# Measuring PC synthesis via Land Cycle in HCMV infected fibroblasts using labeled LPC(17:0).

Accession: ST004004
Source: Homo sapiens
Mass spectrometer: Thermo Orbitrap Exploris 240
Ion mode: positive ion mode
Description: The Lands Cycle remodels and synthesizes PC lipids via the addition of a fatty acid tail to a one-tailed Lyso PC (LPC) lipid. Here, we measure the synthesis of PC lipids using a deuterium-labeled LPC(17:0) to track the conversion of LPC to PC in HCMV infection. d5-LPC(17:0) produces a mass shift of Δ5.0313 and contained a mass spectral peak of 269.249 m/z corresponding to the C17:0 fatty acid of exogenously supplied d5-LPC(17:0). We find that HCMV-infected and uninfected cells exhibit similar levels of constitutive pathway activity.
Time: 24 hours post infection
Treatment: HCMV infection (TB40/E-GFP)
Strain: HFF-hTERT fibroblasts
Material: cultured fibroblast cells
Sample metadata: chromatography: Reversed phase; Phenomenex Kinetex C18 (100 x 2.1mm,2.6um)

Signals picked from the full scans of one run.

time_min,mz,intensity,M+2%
4.72,622.4084,2.0e5,-
4.72,620.3924,1.9e5,-
4.72,645.2990,9.4e4,-
4.72,275.2580,8.7e4,-
4.72,1559.3263,7.5e4,-
4.72,289.2526,7.1e4,-
4.72,271.0953,6.7e4,-
4.72,312.3625,6.6e4,-
4.73,1020.2920,2.9e5,18
4.73,1555.3751,2.8e5,-
4.73,623.3170,2.8e5,-
4.73,634.4080,2.4e5,-
4.73,508.3035,2.3e5,-
4.73,601.3349,2.0e5,-
4.73,341.3050,1.9e5,-
4.73,1025.2476,1.4e5,-
4.73,574.3502,1.3e5,-
4.73,532.3037,1.2e5,-
4.73,314.3418,1.1e5,-
4.73,1212.3343,1.1e5,22
4.73,652.4187,9.9e4,-
4.73,352.3210,9.6e4,-
4.73,882.2239,7.8e4,-
4.73,674.4398,7.7e4,-
4.73,607.4579,7.5e4,-
4.73,531.3275,6.2e4,-
4.73,572.3714,6.1e4,-
4.74,570.4575,9.9e4,-
4.75,550.3505,4.5e5,6
4.75,736.5150,9.0e4,-
4.75,614.4839,7.7e4,-
4.76,636.4240,2.0e5,-
4.76,552.3062,9.2e4,-
4.76,304.2352,7.5e4,-
4.76,1746.4153,6.4e4,-
4.77,530.2859,1.2e5,-
4.77,552.2678,6.9e4,-
4.77,389.3052,6.6e4,-
4.78,530.3242,1.9e5,-
4.78,430.3893,1.2e5,-
4.80,367.2843,1.1e5,-
4.80,237.2213,1.1e5,-
4.80,1747.4168,7.2e4,-
4.81,325.1587,7.1e4,-
4.81,978.7464,6.9e4,-
4.82,269.2475,1.3e5,-
4.82,372.2899,8.4e4,-
4.83,526.3146,1.8e5,-
4.83,548.3714,1.6e5,-
4.85,355.2826,1.7e5,-
4.85,279.2319,8.0e4,-
4.85,506.3246,7.3e4,-
4.86,698.4606,1.9e5,-
4.86,637.4273,8.6e4,-
4.87,280.2635,1.9e5,-
4.87,438.2980,1.9e5,-
4.87,345.3194,1.1e5,-
4.87,339.2507,8.0e4,-
4.88,510.3555,2.8e5,-
4.88,760.5794,7.9e4,-
4.88,548.2959,7.5e4,-
4.89,283.2632,3.7e5,-
4.89,556.3974,9.2e4,-
4.89,638.4034,8.9e4,-
4.89,665.5001,6.5e4,-
4.90,480.3449,1.2e5,-
4.90,678.4345,8.8e4,-
4.90,716.5524,8.6e4,-
4.93,460.2800,7.6e4,-
4.95,344.3160,4.7e5,-
4.95,660.4238,1.1e5,-
4.95,477.2637,9.9e4,-
4.95,284.2665,7.6e4,-
4.95,640.4191,7.6e4,-
4.96,482.3607,2.5e5,-
4.96,300.2898,8.2e4,-
4.96,390.3135,6.6e4,-
4.97,337.2736,6.5e4,-
4.99,662.4393,2.4e5,-
4.99,724.4762,2.1e5,-
4.99,672.5260,1.4e5,-
5.00,259.2419,5.0e5,-
5.00,654.4342,2.8e5,-
5.00,628.4992,1.9e5,-
5.00,287.2369,1.7e5,-
5.00,427.3030,8.2e4,-
5.01,377.2663,2.5e5,-
5.01,428.3735,1.3e5,-
5.01,870.2968,1.3e5,-
5.01,343.1693,8.3e4,-
5.01,406.3680,8.2e4,-
5.01,475.2972,8.1e4,-
5.01,245.2263,6.8e4,-
5.02,584.4730,2.2e5,-
5.02,464.3135,1.5e5,-
5.02,327.2296,7.6e4,-
5.02,464.2641,6.6e4,-
5.03,680.4212,1.4e5,-
5.03,263.2369,1.3e5,-
5.03,381.2977,1.1e5,-
5.04,536.3711,8.6e4,-
5.04,664.4187,6.8e4,-
5.05,533.5015,2.4e5,-
5.05,314.3053,1.4e5,-
5.05,427.3893,1.1e5,-
5.06,512.5229,5.2e5,-
5.06,508.3761,4.8e5,-
5.06,694.4654,4.7e5,-
5.06,679.4178,2.7e5,-
5.06,758.5564,2.5e5,-
5.06,540.4468,2.5e5,-
5.06,700.4584,2.0e5,-
5.06,545.3107,8.1e4,-
5.06,340.2160,7.3e4,-
5.06,560.5036,7.2e4,-
5.06,576.3037,6.4e4,-
5.07,668.4499,2.2e5,-
5.07,554.3215,1.9e5,-
5.07,666.4345,1.6e5,-
5.07,391.3207,1.0e5,-
5.07,324.3261,7.6e4,-
5.08,622.4082,2.3e5,-
5.08,500.3944,1.7e5,-
5.08,539.5507,1.2e5,-
5.08,892.5618,1.2e5,-
5.08,696.3790,6.4e4,-
5.09,654.3319,8.8e5,8
5.09,374.3629,5.8e5,-
5.09,738.4259,4.6e5,15
5.09,532.3397,3.6e5,-
5.09,659.2873,1.6e5,-
5.09,574.3866,1.3e5,-
5.09,724.4100,1.3e5,-
5.09,506.3602,8.9e4,-
5.09,497.2787,6.9e4,-
5.10,326.3054,5.2e5,-
5.10,496.4206,1.5e5,-
5.10,526.4312,1.3e5,-
5.10,513.5261,1.1e5,-
5.10,726.4916,1.1e5,-
5.10,675.4432,8.5e4,-
5.10,537.1657,8.1e4,-
5.10,434.3392,7.6e4,-
5.10,669.4533,7.5e4,-
5.11,504.3060,6.0e5,-
5.11,409.3789,8.6e4,-
5.11,588.2584,6.5e4,-
5.12,526.2881,3.2e5,-
5.12,348.2874,7.3e4,-
5.14,354.3366,2.0e5,-
5.14,336.3262,1.5e5,-
5.14,367.3319,1.4e5,-
5.14,452.3947,1.2e5,-
5.14,508.3400,1.2e5,-
5.14,455.4571,1.1e5,-
5.14,376.3188,8.9e4,-
5.14,835.2392,6.9e4,-
5.15,614.5354,7.8e5,9
5.15,546.3529,4.7e5,-
5.15,341.3050,2.2e5,-
5.15,505.3093,2.1e5,-
5.15,572.4883,1.3e5,-
5.15,650.4990,1.3e5,-
5.15,327.3088,1.1e5,-
5.15,356.3523,9.4e4,-
5.15,692.4494,8.4e4,-
5.15,560.3347,7.2e4,-
5.16,535.3968,5.9e5,10
5.16,702.4705,1.2e5,-
5.16,608.5227,9.8e4,-
5.16,367.3210,6.5e4,-
5.17,600.5197,1.8e5,-
5.17,423.2693,1.5e5,-
5.17,458.4008,1.3e5,-
5.17,527.2914,1.1e5,-
5.17,341.2688,9.7e4,-
5.17,686.5413,9.1e4,-
5.17,622.5156,8.6e4,-
5.17,596.3945,7.9e4,-
5.17,422.2733,6.8e4,-
5.19,374.3071,4.3e5,-
5.19,401.2444,2.4e5,-
5.19,683.5433,2.3e5,-
5.19,239.2370,2.0e5,-
5.19,268.2635,1.8e5,-
5.19,357.2806,1.7e5,-
5.19,606.4729,1.5e5,-
5.19,369.2402,1.2e5,-
5.19,378.2662,9.7e4,-
5.19,348.3110,9.4e4,-
5.19,720.4809,9.2e4,-
5.19,537.5351,8.4e4,-
5.19,437.2186,7.6e4,-
5.20,379.2625,3.4e5,-
5.20,397.3313,2.0e5,-
5.20,415.2367,1.3e5,-
5.20,388.3229,6.8e4,-
5.20,400.2483,6.7e4,-
5.21,453.3363,2.9e5,-
5.21,371.1013,9.3e4,-
